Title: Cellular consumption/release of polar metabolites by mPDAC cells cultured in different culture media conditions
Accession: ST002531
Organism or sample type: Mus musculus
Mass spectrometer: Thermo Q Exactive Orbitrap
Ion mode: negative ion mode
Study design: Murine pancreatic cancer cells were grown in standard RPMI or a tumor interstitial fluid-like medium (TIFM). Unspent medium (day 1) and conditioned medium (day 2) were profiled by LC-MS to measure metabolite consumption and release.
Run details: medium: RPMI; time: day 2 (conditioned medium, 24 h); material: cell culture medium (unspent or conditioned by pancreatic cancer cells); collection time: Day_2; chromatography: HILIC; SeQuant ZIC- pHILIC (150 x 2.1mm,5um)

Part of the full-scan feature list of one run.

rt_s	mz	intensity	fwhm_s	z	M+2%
431	227.962	2.5e5	25	-	-
432	133.053	2.3e7	14	-	-
432	129.033	3.3e5	21	-	-
432	278.127	2.9e5	14	1	-
432	279.062	2.8e5	19	-	-
433	132.050	6.9e5	23	-	-
433	128.049	3.8e5	13	-	-
434	128.031	9.0e5	15	-	-
434	128.043	3.0e5	18	-	-
436	133.050	2.6e5	12	-	-
438	91.004	7.3e6	12	1	-
439	307.020	5.8e5	39	-	-
440	302.003	2.9e6	41	1	7
440	195.907	2.9e5	81	-	-
440	379.981	2.8e5	47	1	9
443	91.004	8.8e6	6	1	1
445	91.004	8.5e6	7	-	-
445	140.987	8.6e5	32	-	-
445	218.965	3.3e5	12	-	-
446	144.031	8.7e5	8	1	-
446	146.047	6.5e5	8	1	-
446	239.061	4.1e5	8	1	-
448	84.010	1.9e6	8	-	-
448	104.000	1.3e6	7	-	-
448	197.105	2.8e5	20	-	-
449	94.981	5.6e6	4	-	-
450	272.885	4.6e5	80	-	-
451	194.907	1.9e6	81	-	-
459	84.010	2.0e6	16	-	-
459	104.000	1.5e6	11	-	-
461	96.970	4.5e5	59	-	-
462	116.073	5.8e6	12	1	-
462	121.089	2.6e5	12	-	-
462	76.971	2.5e5	10	-	-
465	104.000	1.6e6	12	-	-
465	276.111	8.4e5	14	1	2
467	450.078	3.5e5	14	1	7
472	94.981	8.8e6	5	-	-
472	154.949	2.7e5	32	-	-
473	172.959	4.0e6	34	-	-
473	232.927	5.7e5	32	-	-
473	173.959	3.8e5	34	1	-
474	235.955	5.5e5	35	-	-
476	84.010	2.3e6	15	-	-
479	100.986	4.7e5	46	-	-
481	114.057	7.6e6	12	1	-
481	119.074	2.9e6	11	-	-
481	181.102	5.1e5	13	-	-
482	156.079	5.5e7	5	-	-
482	104.000	1.8e6	28	-	-
484	271.143	4.5e5	9	-	-
485	116.929	6.2e5	122	-	-
486	156.071	9.2e5	13	-	-
487	96.978	3.9e5	81	-	-
487	156.096	2.7e5	6	-	-
487	218.054	2.5e5	22	-	-
487	425.126	2.5e5	16	-	-
488	94.981	1.2e7	18	-	-
488	84.010	2.2e6	4	-	-
488	313.166	1.3e6	15	-	-
488	219.075	1.3e6	20	-	-
488	485.228	4.3e5	13	-	-
488	76.971	3.1e5	18	-	-
489	321.152	6.1e7	14	1	2
489	155.076	4.0e6	14	-	-
489	260.054	1.7e6	20	-	-
489	319.152	9.2e5	13	-	-
489	178.061	6.6e5	16	-	-
489	92.035	5.1e5	14	-	-
489	202.085	4.9e5	15	-	-
489	105.039	4.1e5	12	-	-
489	181.072	3.3e5	14	-	-
489	181.079	3.2e5	16	-	-
491	156.079	1.3e8	14	1	1
491	320.156	1.4e7	14	-	-
491	192.056	3.6e6	18	-	-
491	182.076	1.2e6	18	-	-
491	486.224	1.0e6	13	-	-
491	478.238	5.3e5	11	-	-
491	138.068	3.6e5	15	-	-
491	399.130	2.9e5	20	-	-
491	236.006	2.8e5	25	-	-
492	194.053	1.0e6	19	-	-
492	199.085	4.7e5	13	-	-
492	259.057	4.5e5	19	-	-
492	256.005	4.4e5	20	1	-
492	179.058	2.7e5	13	-	-
492	74.024	2.5e5	11	-	-
493	180.068	2.8e6	15	-	-
494	337.155	9.5e5	13	1	-
494	156.060	3.9e5	13	-	-
495	94.981	1.2e7	6	-	-
495	270.092	3.9e5	12	-	-
495	342.122	3.7e5	14	1	-
495	216.046	2.8e5	24	-	-
496	76.971	2.8e5	8	-	-
498	96.970	5.3e5	38	-	-
498	238.004	2.6e5	25	-	-
499	95.981	5.1e5	52	-	-
499	227.080	2.6e5	12	-	-
